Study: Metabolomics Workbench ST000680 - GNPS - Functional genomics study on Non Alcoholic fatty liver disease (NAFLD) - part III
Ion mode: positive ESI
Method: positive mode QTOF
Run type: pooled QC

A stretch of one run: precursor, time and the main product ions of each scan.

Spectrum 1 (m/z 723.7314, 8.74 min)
59.0618   77
88.1128   84
135.1167   24
147.1171   20
161.1306   28
301.2103   32
319.2165   21
337.2374   27
355.1848   26
369.3492   722
370.3526   912
439.2039   29
495.2638   98
551.3225   153
607.3828   149
607.4106   65
608.5685   34
618.6091   59
618.6275   25
636.6230   25
663.4528   1000
664.4688   34
670.5623   52
688.5739   148
706.4947   159
706.5267   46
706.5842   59
723.7331   522

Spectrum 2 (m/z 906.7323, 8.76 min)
184.0721   167
277.2142   88
339.2902   28
491.3708   201
577.5159   518
589.4797   511
615.4933   839
747.6107   528
771.6736   26
788.6808   25
853.7260   73
853.7548   36
871.7305   1000
889.7127   27
889.7424   25

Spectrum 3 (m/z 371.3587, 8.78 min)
59.0631   101
81.0686   15
88.1132   24
111.0439   52
121.1047   20
123.0791   20
129.0543   170
134.1001   16
137.1218   11
147.0638   60
147.1183   28
162.1341   61
163.1400   23
166.1640   24
175.1468   43
176.1506   33
241.1774   21
241.1932   14
259.2319   59
260.2521   45
266.9726   23
268.9683   13
268.9799   15
274.2595   13
275.2744   23
277.1779   31
355.2188   64
371.3551   1000

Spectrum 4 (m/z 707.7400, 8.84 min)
59.0615   171
88.1133   651
317.1082   113
338.2883   58
369.3442   183
410.3770   483
411.3699   97
429.2450   565
429.3786   165
433.3213   165
434.3297   132
434.3532   166
463.3853   68
468.4028   286
491.4246   211
524.4690   267
524.4969   255
581.3594   77
581.3849   115
620.6440   79
647.5598   283
648.5389   162
672.5886   220
672.6004   137
672.6563   206
690.6089   417
690.6804   257
707.7370   1000

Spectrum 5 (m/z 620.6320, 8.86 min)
133.0942   12
148.1205   20
266.2819   189
354.3642   121
525.2292   24
525.8909   12
533.3699   49
555.2750   13
602.5694   52
602.6166   308
603.5573   13
603.5781   52
620.6266   1000

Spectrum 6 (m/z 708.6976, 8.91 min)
59.0623   85
263.2383   8
264.2708   8
409.3286   63
410.0365   6
411.3438   153
435.3463   134
437.3581   16
437.3766   7
439.3739   5
463.3786   26
491.4053   20
495.2632   6
519.4409   11
521.4544   11
547.4738   23
551.3297   7
575.5018   133
603.5266   25
632.6255   29
650.6445   8
663.4518   13
691.5922   15
708.6917   1000

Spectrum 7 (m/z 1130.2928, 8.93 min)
266.9969   11
281.0497   27
297.0807   7
341.0148   38
355.0681   113
371.0995   148
415.0376   5
429.0846   80
445.1177   112
503.1013   19
519.1364   23
1130.2932   1000

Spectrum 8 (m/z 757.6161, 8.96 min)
184.0729   118
184.0887   27
281.0515   45
282.2794   228
361.2719   114
367.2420   38
484.3778   59
503.0987   75
656.6161   103
672.6211   1000
674.6685   69
675.5827   64
695.5914   188
695.6291   35
740.4940   54
740.5439   54
740.5606   30
755.2053   73

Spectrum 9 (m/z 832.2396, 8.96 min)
147.0650   17
207.0318   16
221.0841   65
266.9988   26
281.0507   124
295.1032   14
326.9650   10
341.0182   47
355.0699   346
369.1200   7
400.9838   15
415.0353   43
429.0879   66
489.0538   10
503.1058   65
577.1227   35
815.2109   19
829.5715   8
832.2377   1000

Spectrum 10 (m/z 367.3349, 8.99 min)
88.1126   1000
89.1162   339
247.2379   21

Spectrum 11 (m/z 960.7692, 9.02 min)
88.1142   38
265.1876   42
285.2114   40
313.2809   55
339.2869   93
370.3574   33
597.4872   112
599.4950   216
599.5204   80
603.5312   81
615.5128   65
621.4813   93
623.4771   39
623.5071   154
625.5197   130
639.5043   66
645.4932   62
664.4384   88
664.4647   61
665.4650   196
682.4495   100
682.4993   36
854.7289   76
907.7139   52
910.7153   42
925.7214   1000
942.7523   85
943.7369   107

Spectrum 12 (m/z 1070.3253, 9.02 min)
266.9972   8
281.0466   12
324.9750   17
341.0251   30
355.0717   111
371.1018   162
429.0913   81
445.1159   67
445.1312   20
503.0838   10
503.1123   26
519.1551   21
607.3705   23
663.4503   321
680.4703   84
680.4938   51
1040.7147   15
1070.3302   1000

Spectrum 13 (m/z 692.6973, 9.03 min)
59.0633   66
301.1423   327
302.1442   223
369.3495   25
404.2414   25
413.2659   789
414.2706   1000
460.3079   24
577.5300   50
601.5125   23
619.5062   28
657.6560   39
674.6714   54
675.6720   42
692.6987   894

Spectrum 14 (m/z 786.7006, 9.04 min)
88.1133   92
184.0724   385
699.5771   30
786.6917   1000

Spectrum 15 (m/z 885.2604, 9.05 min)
69.0495   21
71.0617   64
163.1440   12
184.0723   113
523.4576   63
524.4862   22
549.4789   40
573.4974   23
575.4984   122
575.5424   17
576.5156   27
586.4339   41
588.4622   57
590.4620   35
601.5235   42
611.4610   89
612.4499   12
612.4848   80
765.5600   20
825.4797   14
825.5223   56
849.6382   57
849.6844   45
849.7081   35
867.7369   48
868.6988   185
868.7348   60
885.2713   1000

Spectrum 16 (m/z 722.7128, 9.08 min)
59.0631   213
369.3524   163
423.3454   55
425.3613   178
439.3721   16
449.3617   81
451.3709   25
463.3782   59
465.3929   17
477.3958   43
505.4294   20
521.4585   18
535.4599   17
547.4865   14
561.4865   66
575.5060   96
589.5216   26
603.5353   25
607.5599   49
646.6489   27
663.4535   50
669.6562   14
687.6589   14
704.6810   17
705.4848   104
705.6885   16
720.2086   15
722.7098   1000

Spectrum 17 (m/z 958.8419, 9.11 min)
88.1131   195
369.3582   65
559.4353   66
577.5027   50
579.5270   58
603.5217   78
604.5338   72
604.5589   59
605.5387   106
605.5826   39
607.3962   94
623.4964   68
639.4700   48
641.5007   156
641.5145   99
661.5089   86
663.4508   1000
667.5234   76
680.4918   62
851.5335   63
853.7421   105
898.7017   119
905.7664   141
923.7602   361
940.7725   37
941.6841   105
941.7252   51
955.7090   59

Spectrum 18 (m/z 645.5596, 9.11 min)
135.1167   22
147.1183   59
161.1300   52
215.1836   46
259.2379   30
269.2097   28
273.2625   36
277.2180   79
287.2661   27
367.3380   185
367.3621   25
369.2822   21
369.3506   979
645.5599   1000

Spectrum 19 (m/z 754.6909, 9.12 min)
88.1116   183
184.0750   12
315.2595   10
369.3488   34
369.3703   6
474.4692   32
481.3850   49
495.4247   10
495.4545   58
523.4771   211
551.4821   51
551.5092   118
577.5067   7
687.6408   31
710.5555   23
719.6686   55
754.6812   1000

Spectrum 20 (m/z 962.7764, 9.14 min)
309.2171   20
339.2881   21
599.5033   39
601.5165   247
621.4763   9
623.4882   17
625.5179   97
645.4940   28
647.5007   26
684.5922   11
909.7245   19
919.7337   20
927.7372   453
945.7494   14
962.7725   1000

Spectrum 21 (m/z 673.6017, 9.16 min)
147.1160   22
148.1190   24
161.1319   50
176.1515   27
203.1788   48
218.1992   27
245.2208   34
259.2422   44
260.2420   20
274.2639   27
275.2658   26
288.2851   28
303.2287   53
304.2292   99
305.2409   97
368.3410   70
369.3481   363
370.3553   1000
371.3573   642

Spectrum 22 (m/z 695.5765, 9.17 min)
161.1325   13
175.1468   9
243.2132   11
309.2359   16
327.2421   43
369.3504   282
579.5421   13
580.5359   467
678.5103   15
693.3536   11
695.5782   1000

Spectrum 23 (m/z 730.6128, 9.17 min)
161.1321   26
243.2068   25
259.2390   32
327.2231   21
369.3492   1000
695.5775   176
730.6111   250

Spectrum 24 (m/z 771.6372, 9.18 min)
59.0640   36
88.1194   8
184.0740   10
689.5560   31
689.6050   9
706.4684   19
709.5457   66
711.5565   196
711.5908   7
712.5606   24
712.5766   28
713.5603   59
771.6365   1000

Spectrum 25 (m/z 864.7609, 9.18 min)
261.2218   39
313.2738   15
547.4597   39
547.4858   23
548.4764   20
549.4879   135
551.4976   133
565.4691   22
566.4684   14
567.4860   33
573.4899   320
575.5016   220
577.5137   86
590.4767   24
591.4813   41
591.5103   13
593.5179   14
601.4999   18
603.5263   18
619.5140   23
811.7056   28
811.7316   32
829.7272   627
847.6967   19
847.7433   46
864.7527   1000

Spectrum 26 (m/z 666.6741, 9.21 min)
149.1304   12
266.2870   9
284.2876   34
298.3185   29
302.3176   10
316.3209   9
368.3367   16
368.4044   19
369.3539   74
370.3560   145
371.3578   80
382.3958   20
498.2734   19
554.3142   14
603.6612   9
610.3942   17
613.5988   12
631.6619   12
631.6902   10
648.6591   418
649.5552   20
649.5871   35
649.6494   39
666.6675   1000

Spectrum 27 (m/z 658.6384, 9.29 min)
360.3506   139
640.6258   1000
658.6480   254

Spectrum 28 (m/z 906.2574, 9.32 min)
147.0655   11
207.0320   18
221.0848   61
266.9991   16
281.0513   69
295.1026   25
341.0177   85
355.0704   205
369.1221   11
400.9838   12
415.0370   22
429.0887   297
489.0597   10
503.1085   32
577.1276   11
651.1434   12
889.2284   30
903.3655   8
906.2581   1000

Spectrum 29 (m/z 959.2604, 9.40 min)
59.0665   104
71.0607   581
88.1134   251
295.2271   155
369.3573   130
605.5460   389
608.3723   167
608.4026   167
624.4994   226
647.4965   421
647.5182   287
648.5171   345
663.4290   669
663.4540   727
663.5768   524
664.4486   931
664.4694   1000
664.5588   116
676.4952   118
680.4641   393
680.6130   118
680.6241   295
681.4860   609
681.6185   315
921.7338   526
921.7587   332
923.7897   206
942.7203   139

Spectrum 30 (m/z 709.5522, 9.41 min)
203.1771   7
295.2231   20
296.2394   12
305.2502   11
341.2055   83
367.3420   16
368.3439   29
369.3558   98
370.3575   134
431.2522   8
552.3378   7
608.4118   8
642.6303   6
664.4252   15
664.4608   6
664.5986   6
668.2384   12
673.5992   16
674.5665   14
674.6059   83
674.7001   14
692.7020   6
709.5490   1000
